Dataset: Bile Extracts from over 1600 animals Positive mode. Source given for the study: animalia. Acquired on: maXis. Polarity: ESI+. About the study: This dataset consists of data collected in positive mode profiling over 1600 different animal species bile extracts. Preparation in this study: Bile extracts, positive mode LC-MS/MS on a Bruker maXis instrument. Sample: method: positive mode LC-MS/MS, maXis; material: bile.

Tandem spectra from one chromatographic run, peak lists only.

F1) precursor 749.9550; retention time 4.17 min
strong (>30%): 464.281
medium (5-30%): 465.284 482.291 500.301 466.284 339.266
weak (<5%): 483.296 501.305 467.285 484.295 215.178 502.304 208.063 321.256

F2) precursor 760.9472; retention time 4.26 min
strong (>30%): 464.281 522.286 465.285
medium (5-30%): 504.277 482.292 523.286 466.285 500.301 462.265 486.265 501.307
weak (<5%): 505.283 524.281 397.268

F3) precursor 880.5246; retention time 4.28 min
strong (>30%): 464.281
medium (5-30%): 465.283 482.291 466.284 339.267 500.307
weak (<5%): 483.295 256.153 321.259 501.308 340.271 467.278 208.065 354.170

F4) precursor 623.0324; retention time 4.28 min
strong (>30%): 540.007 623.033 477.990 558.016
medium (5-30%): 393.970 475.995 455.986 415.967 541.006 413.977 331.953 351.958 457.982 559.020

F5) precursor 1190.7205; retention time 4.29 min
strong (>30%): 500.304 464.283 482.293 501.307 999.600
medium (5-30%): 1000.611 465.287 483.295 502.304 1001.608 466.285
weak (<5%): 1000.493 484.291 1002.618

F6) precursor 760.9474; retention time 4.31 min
strong (>30%): 464.282 522.287 465.285
medium (5-30%): 523.289 504.272 482.294 500.305 462.265 466.279 524.286 505.280 480.277
weak (<5%): 483.297 501.302

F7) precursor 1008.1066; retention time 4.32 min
strong (>30%): 464.282 500.302 522.284 482.290 465.285
medium (5-30%): 501.306 466.284 523.288 483.295 502.304 467.284 484.295 999.605 462.269

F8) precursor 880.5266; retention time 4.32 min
strong (>30%): 464.278 465.288 256.156
medium (5-30%): 482.292 196.097 500.305 466.288 346.194 381.209
weak (<5%): 381.241 464.176 197.108 302.141 178.083

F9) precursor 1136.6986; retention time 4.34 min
strong (>30%): 464.282
medium (5-30%): 465.284 482.292 500.306 466.281 501.306 483.296
weak (<5%): 502.301 339.264 484.297 465.191 467.273 340.272

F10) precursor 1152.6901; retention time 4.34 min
strong (>30%): 464.282
medium (5-30%): 465.285 500.302 482.291 501.307 466.282 483.295
weak (<5%): 339.265 467.284 484.297 502.310 462.266

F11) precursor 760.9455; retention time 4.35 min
strong (>30%): 464.281 522.285 465.285
medium (5-30%): 504.275 523.287 482.296 500.297 466.277 462.272 483.286 486.266 397.271
weak (<5%): 339.265 505.276

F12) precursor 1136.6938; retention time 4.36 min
strong (>30%): 464.282
medium (5-30%): 465.286 482.293 500.304 466.283 483.294
weak (<5%): 501.306 339.266 502.303 484.292 459.345 467.281 500.211

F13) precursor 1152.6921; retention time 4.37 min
strong (>30%): 464.281
medium (5-30%): 465.284 482.294 500.302 466.282 501.303 483.296
weak (<5%): 502.304 462.267 339.260 484.297 480.281 215.181 340.274

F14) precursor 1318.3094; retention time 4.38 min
strong (>30%): 500.302 464.280 999.601 482.294 501.304
medium (5-30%): 465.284 1000.600 502.303 483.290 1001.598 484.298 482.222
weak (<5%): 500.178 466.296

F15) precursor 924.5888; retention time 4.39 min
strong (>30%): 464.281 465.286
medium (5-30%): 482.295 922.012 500.303 466.283 339.267
weak (<5%): 483.296 501.307 923.023 403.166 467.286 340.270 126.020

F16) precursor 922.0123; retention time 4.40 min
strong (>30%): 464.282
medium (5-30%): 465.285 922.013 482.290 500.305 339.269
weak (<5%): 403.162 466.284 501.308 483.286 321.256 404.169 405.183 484.288

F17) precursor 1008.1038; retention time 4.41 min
strong (>30%): 464.281 500.301 522.284 482.292 465.287 501.307
medium (5-30%): 523.287 466.279 483.295 467.285 999.611 502.302 498.289 484.297

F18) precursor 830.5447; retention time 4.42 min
strong (>30%): 464.281
medium (5-30%): 465.285 482.292 466.281 339.267 500.302
weak (<5%): 483.294 126.021 321.257 501.305 208.063 215.180 354.171 340.267

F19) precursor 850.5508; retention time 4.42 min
strong (>30%): 464.281 465.284
medium (5-30%): 482.294 522.284 466.284 339.266 504.273 500.300
weak (<5%): 486.261 483.296 462.269 126.020 397.272 523.296

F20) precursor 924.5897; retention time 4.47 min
strong (>30%): 464.281
medium (5-30%): 465.284 922.013 482.291 466.285 500.304
weak (<5%): 339.269 923.015 501.311 483.294 353.247 371.260 126.023 467.287

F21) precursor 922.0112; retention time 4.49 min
strong (>30%): 464.282
medium (5-30%): 922.015 465.288 482.292 500.303 466.283
weak (<5%): 353.249 339.265 371.257 501.302 483.299 482.229 321.255 354.246

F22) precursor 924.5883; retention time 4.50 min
strong (>30%): 464.281
medium (5-30%): 465.285 482.293 500.303 922.010 466.282 339.265
weak (<5%): 483.291 501.306 923.018 126.022 353.246 371.258 467.280

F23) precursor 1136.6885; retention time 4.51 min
strong (>30%): 464.282
medium (5-30%): 465.284 482.291 500.302 466.280 501.304 483.296
weak (<5%): 484.294 502.297 339.270 459.343 467.283 215.181 635.365

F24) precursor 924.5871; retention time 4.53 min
strong (>30%): 464.281
medium (5-30%): 465.284 482.291 500.302 922.019 466.282 339.268
weak (<5%): 483.292 501.308 923.021 126.021 467.283 484.291 340.271

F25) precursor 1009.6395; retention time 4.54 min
strong (>30%): 464.281 522.284 465.284
medium (5-30%): 500.302 456.307 482.291 474.321 523.289 504.270 466.283 462.268 483.297 501.305 492.333

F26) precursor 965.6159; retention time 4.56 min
strong (>30%): 412.283 464.282 430.294
medium (5-30%): 413.288 465.286 466.312 337.252 448.305 431.297 482.292 500.302 338.254
weak (<5%): 414.291 467.315

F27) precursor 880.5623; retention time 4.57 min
strong (>30%): 464.281 465.285
medium (5-30%): 482.294 500.305 466.283 339.266
weak (<5%): 483.291 501.304 126.021 354.175 340.271 328.158 208.059 467.285

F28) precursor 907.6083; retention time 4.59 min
strong (>30%): 464.282 354.277
medium (5-30%): 465.285 372.289 482.290 500.303 408.307 355.281 337.251 466.284 390.300 373.290 483.294
weak (<5%): 339.264

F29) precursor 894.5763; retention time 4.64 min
strong (>30%): 464.282
medium (5-30%): 465.286 482.295 500.305 466.285 339.265
weak (<5%): 483.293 501.301 340.266 484.293 354.167 321.248 467.282 215.180

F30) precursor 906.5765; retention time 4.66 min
strong (>30%): 464.281
medium (5-30%): 465.285 482.292 500.303 466.283
weak (<5%): 483.295 339.267 501.306 484.293 467.285 340.269 502.305 126.021

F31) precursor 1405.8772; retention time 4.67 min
strong (>30%): 500.303 999.604 464.281 1000.607 482.293
medium (5-30%): 501.307 1001.608 465.284 483.296 502.304
weak (<5%): 1002.606 466.286 484.293 503.304

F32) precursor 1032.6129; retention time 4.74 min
strong (>30%): 464.282
medium (5-30%): 465.285 500.302 482.293 501.306 466.283 483.298
weak (<5%): 339.270 502.305 467.283 484.292 462.263 399.332 952.649

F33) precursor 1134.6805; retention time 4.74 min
strong (>30%): 464.281
medium (5-30%): 465.286 482.292 500.303 466.284 483.299
weak (<5%): 501.309 339.266 502.301 467.284 484.297

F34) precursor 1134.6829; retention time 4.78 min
strong (>30%): 464.281
medium (5-30%): 465.285 482.290 500.303 466.281 483.292 501.307
weak (<5%): 339.268 462.265 502.292 484.287 208.064 522.279 463.266

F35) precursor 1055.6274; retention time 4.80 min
strong (>30%): 502.299 522.285 520.310 464.279 538.318 503.304 556.327
medium (5-30%): 523.281 399.322 504.282 521.316 504.294 457.324 539.319

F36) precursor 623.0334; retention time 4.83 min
strong (>30%): 623.031 540.006 477.990 558.016
medium (5-30%): 475.993 393.969 455.988 415.971 413.976 541.011 331.953 351.961 289.942 457.983

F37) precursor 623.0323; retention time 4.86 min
strong (>30%): 623.032 540.006 477.990 558.018
medium (5-30%): 393.969 475.991 455.986 413.974 331.954 415.972 541.005 351.959 457.984 289.944

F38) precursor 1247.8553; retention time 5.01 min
strong (>30%): 431.275 426.322 839.566 373.272
medium (5-30%): 432.277 427.324 840.573 355.263 374.276 818.590 817.578 433.276 391.285 356.266

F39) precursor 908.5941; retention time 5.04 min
strong (>30%): 449.271 464.281 467.282 355.262 373.272 387.324 351.303 369.313 465.285
medium (5-30%): 468.285 450.273 482.291 356.266 500.303

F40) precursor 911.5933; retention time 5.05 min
strong (>30%): 449.270 467.280 355.261 373.272 464.282 387.323 351.303 369.314 468.283
medium (5-30%): 450.273 465.285 356.266 374.274 352.306

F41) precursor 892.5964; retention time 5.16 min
strong (>30%): 466.297
medium (5-30%): 467.300 341.282 468.298 126.020
weak (<5%): 482.292 323.271 464.283 355.262 342.287 484.308 356.288 373.272 483.296

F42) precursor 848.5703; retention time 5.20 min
strong (>30%): 466.297
medium (5-30%): 467.301 341.283 468.301 126.022 323.272
weak (<5%): 342.281 302.144 482.295 208.065 484.309 324.276 288.128 469.299

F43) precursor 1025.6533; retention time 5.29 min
strong (>30%): 506.326 504.313
medium (5-30%): 507.332 505.317 522.323 508.331 466.296 379.301 524.338
weak (<5%): 523.333 381.313 472.339 454.326 525.352

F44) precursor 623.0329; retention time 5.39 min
strong (>30%): 540.006 623.033 477.988 558.016
medium (5-30%): 475.991 393.971 455.987 541.011 413.976 415.974 331.953 351.959 457.984 353.953

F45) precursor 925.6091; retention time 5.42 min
strong (>30%): 383.332 355.262 371.293 353.282 481.296 373.272 463.286 401.339 372.298 365.316 384.332
medium (5-30%): 482.300 356.264 374.276

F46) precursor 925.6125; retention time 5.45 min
strong (>30%): 355.263 373.274 383.330 481.298 401.340 463.286 441.334 371.293 374.276
medium (5-30%): 356.265 384.329 353.279 482.306 365.320

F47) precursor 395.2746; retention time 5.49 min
strong (>30%): 395.277
medium (5-30%): 393.256 107.084 169.105 313.214 159.119 173.129 281.185 195.098 201.160 377.231 183.109 235.166 135.119

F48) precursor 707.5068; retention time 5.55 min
strong (>30%): 395.275
medium (5-30%): 396.278 335.217 184.072
weak (<5%): 397.280 336.221 277.214 393.264 333.202 353.229 396.193

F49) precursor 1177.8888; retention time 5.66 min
strong (>30%): 357.276
medium (5-30%): 358.280 375.287 785.592 786.597 376.289 339.267
weak (<5%): 359.284 767.584 393.299 787.598 340.271 768.593 195.138

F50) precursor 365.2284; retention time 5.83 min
strong (>30%): 365.230
medium (5-30%): 159.117 363.211 121.097 363.277 255.206 173.131 201.157 147.114 161.120 215.175 169.095 227.176 213.159

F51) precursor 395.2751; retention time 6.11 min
strong (>30%): 395.275
medium (5-30%): 393.259 353.226 184.070
weak (<5%): 354.237 290.214 147.111 360.028 131.088 393.194 335.176 109.104 359.028 213.170

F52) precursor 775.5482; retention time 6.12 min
strong (>30%): 479.311 319.222
medium (5-30%): 480.315 301.212 320.225 481.318
weak (<5%): 184.072 343.221 497.323 483.347 477.308 302.217 481.267 520.339

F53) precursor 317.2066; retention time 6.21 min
strong (>30%): 317.205
medium (5-30%): 159.117 161.128 143.086 173.133 189.164 185.096 299.154 189.048 185.133 169.096
weak (<5%): 263.172 109.103 119.086

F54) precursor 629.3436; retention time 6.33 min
strong (>30%): 317.206 335.123
medium (5-30%): 318.210 336.127
weak (<5%): 319.215 369.193 337.132 339.189

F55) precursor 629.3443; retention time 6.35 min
strong (>30%): 317.207 335.124
medium (5-30%): 318.210 336.126 351.249
weak (<5%): 319.217 352.255 349.232 369.196 337.132 184.076 353.266 351.190 333.234

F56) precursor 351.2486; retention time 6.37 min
strong (>30%): 351.251
medium (5-30%): 349.227 184.070 264.270
weak (<5%): 177.163 139.107 275.196 322.330 175.147 229.119 349.279 211.137 149.058 178.124

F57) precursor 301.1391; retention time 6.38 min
strong (>30%): 299.061 283.030
medium (5-30%): 145.102 266.997 284.031 285.023 281.049 265.017 268.999 175.154 267.998 159.116 105.066 286.027

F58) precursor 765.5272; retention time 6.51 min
strong (>30%): 319.222
medium (5-30%): 469.292 320.228 347.254 184.072 470.293
weak (<5%): 317.210 321.231 106.047 348.262 351.249 471.289 318.212 344.272

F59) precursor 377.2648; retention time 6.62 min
strong (>30%): 377.261
medium (5-30%): 375.252 335.220 195.089 267.153 184.077 277.161 97.102
weak (<5%): 209.111 353.182 249.144 107.089 277.183 189.137

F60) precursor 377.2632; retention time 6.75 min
strong (>30%): 377.263
medium (5-30%): 335.218
weak (<5%): 265.096 237.144 375.288 375.263 139.004 159.118 336.220 251.123 263.165 196.104 293.169 149.099

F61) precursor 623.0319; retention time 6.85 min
strong (>30%): 540.006 623.032 165.089 620.438 558.016 619.435 477.989
medium (5-30%): 393.970 475.993 415.971 455.984 621.445 184.072 331.953

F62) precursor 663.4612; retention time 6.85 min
strong (>30%): 663.466 184.072
medium (5-30%): 333.239 377.262 351.246 661.449 378.267
weak (<5%): 334.246 184.026 357.237 185.070 191.108 349.248 311.213

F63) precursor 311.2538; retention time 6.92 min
strong (>30%): 311.252
medium (5-30%): 309.205 135.115 95.050 121.100 303.188 151.114 119.084 109.094 303.166 137.134

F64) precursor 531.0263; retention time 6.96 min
strong (>30%): 529.354 184.071 473.300 144.099 531.021 104.105 471.267
medium (5-30%): 121.105 268.203 493.312 528.318 511.324 317.207 305.171

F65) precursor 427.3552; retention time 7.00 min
strong (>30%): 215.179 161.133 427.359 149.130 133.100 147.118 135.116 201.162 257.225 105.068 175.148 109.099 121.097 163.145

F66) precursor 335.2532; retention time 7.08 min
strong (>30%): 335.253
medium (5-30%): 151.110 329.193 311.195 97.103 333.225 162.142 109.103 163.108 151.087 292.214 315.171 151.133 167.993

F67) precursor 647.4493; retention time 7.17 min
strong (>30%): 247.128 281.135
medium (5-30%): 647.441 248.131 209.114 335.217 351.212 251.126 184.072 195.099 263.117 353.223 321.238 349.272

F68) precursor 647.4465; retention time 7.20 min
strong (>30%): 247.129 281.135
medium (5-30%): 343.195 647.448 361.205 251.125 209.114 335.217 263.122 351.214 248.133 195.098 282.136 221.116

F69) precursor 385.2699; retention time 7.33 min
strong (>30%): 385.269
medium (5-30%): 159.117 145.097 213.164 367.328 133.096 95.086 343.215 161.129 215.186 201.159 199.145 187.151 158.097

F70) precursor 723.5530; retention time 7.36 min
strong (>30%): 385.269
medium (5-30%): 361.270 386.275 362.275
weak (<5%): 387.280 184.072 542.493 666.478 343.234 146.981 543.494 333.237

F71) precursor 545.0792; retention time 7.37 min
strong (>30%): 545.077
medium (5-30%): 543.355 542.390 97.104 95.085 184.071 191.179 145.102 137.097 361.267 197.134 259.179 543.263 140.068

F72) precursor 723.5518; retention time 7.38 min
strong (>30%): 385.269
medium (5-30%): 361.267 386.271 184.072 362.275 542.490 387.283
weak (<5%): 666.485 543.501 343.212 387.243 441.336 667.488 544.499

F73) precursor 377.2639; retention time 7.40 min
strong (>30%): 377.262
medium (5-30%): 335.217 375.285 335.152 264.080 336.167 358.341 337.211 353.165 95.082 180.167 201.038 107.084 227.164

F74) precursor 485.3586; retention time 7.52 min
strong (>30%): 485.358
medium (5-30%): 184.073
weak (<5%): 483.345 191.143 173.137 149.119 104.104 185.078 205.079 483.301 126.018 95.082 131.089 443.297

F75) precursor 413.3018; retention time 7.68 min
strong (>30%): 413.302
medium (5-30%): 375.319 133.100 145.102 347.319 235.167 121.104 157.100 185.078 411.282 175.121 376.335 161.132 184.069

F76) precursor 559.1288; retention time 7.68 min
strong (>30%): 559.129
medium (5-30%): 267.119 557.380 184.073
weak (<5%): 501.313 302.061 307.182 557.262 195.119 173.126 251.117 133.098 281.130 543.374

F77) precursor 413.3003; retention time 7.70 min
strong (>30%): 413.303
medium (5-30%): 372.284 107.088 271.210 109.106 184.074 393.340 253.198 147.117 235.175 189.159 135.122 348.338 159.114

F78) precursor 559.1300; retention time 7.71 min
strong (>30%): 559.130
medium (5-30%): 557.385 184.071 267.122 501.322 557.254 261.105 556.431 267.093 539.375 502.313 187.150 225.110 556.473

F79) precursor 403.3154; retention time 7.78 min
strong (>30%): 403.321
medium (5-30%): 184.070 95.084
weak (<5%): 105.068 133.105 197.130 243.134 161.085 121.095

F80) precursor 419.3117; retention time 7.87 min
strong (>30%): 419.312
medium (5-30%): 237.149 321.149 417.335 377.269 184.067 203.050 353.329 175.140 221.062 133.099 145.103 361.250 277.168

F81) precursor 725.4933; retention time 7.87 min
strong (>30%): 385.232 363.249 184.073
medium (5-30%): 386.237 361.269 251.121 445.259 364.251 387.244 185.071 361.305 325.208 365.249 723.492

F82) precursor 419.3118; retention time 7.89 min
strong (>30%): 419.311 237.145 417.336
medium (5-30%): 377.264 238.146 221.061 361.268 195.099 146.985 321.136 107.084 203.048
weak (<5%): 379.274 197.000

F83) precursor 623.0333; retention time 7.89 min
strong (>30%): 540.005 623.034 477.985 558.015 455.989
medium (5-30%): 393.969 475.993 413.974 541.016 415.972 331.954 351.962 184.069 245.936

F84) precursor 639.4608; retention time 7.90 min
strong (>30%): 639.457 335.219 184.076 637.451
medium (5-30%): 336.221 317.214 552.959 349.236 341.249 184.052 464.283 335.146 319.202 341.199

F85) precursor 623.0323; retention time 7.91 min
strong (>30%): 540.009 623.035 477.991
medium (5-30%): 558.014 455.989 475.991 393.965 541.012 184.074 331.954 415.978 457.986 413.964 351.966

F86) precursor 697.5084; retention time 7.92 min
strong (>30%): 514.456 638.453 697.501 184.074 515.461
medium (5-30%): 146.982 639.445 349.236 512.435 514.377 377.270 361.263 357.209 695.484

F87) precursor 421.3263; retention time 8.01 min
strong (>30%): 421.324
medium (5-30%): 379.278 321.137 419.335 221.054 380.286 184.071 419.283
weak (<5%): 146.983 237.146 418.331 361.253 375.228 121.103

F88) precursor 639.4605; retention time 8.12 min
strong (>30%): 639.460
medium (5-30%): 357.199
weak (<5%): 637.440 171.012 359.225 217.073 167.055 257.114 335.211 229.104 355.254 358.203 536.962 184.075

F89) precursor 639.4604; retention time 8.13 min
strong (>30%): 639.458
medium (5-30%): 357.200 637.443 335.218 257.113
weak (<5%): 217.079 184.071 325.211 171.012 359.213 317.207 355.257 283.265 358.202

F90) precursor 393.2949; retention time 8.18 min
strong (>30%): 393.290 149.022
medium (5-30%): 281.168 150.024
weak (<5%): 184.069 167.031 109.097 169.039 121.089 190.054 159.115 145.105 391.333 173.132

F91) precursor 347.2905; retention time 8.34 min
strong (>30%): 184.071 121.099
medium (5-30%): 305.248 250.249 222.218 119.088 105.071 107.085 125.000 287.233 161.130 189.122 131.084 147.114
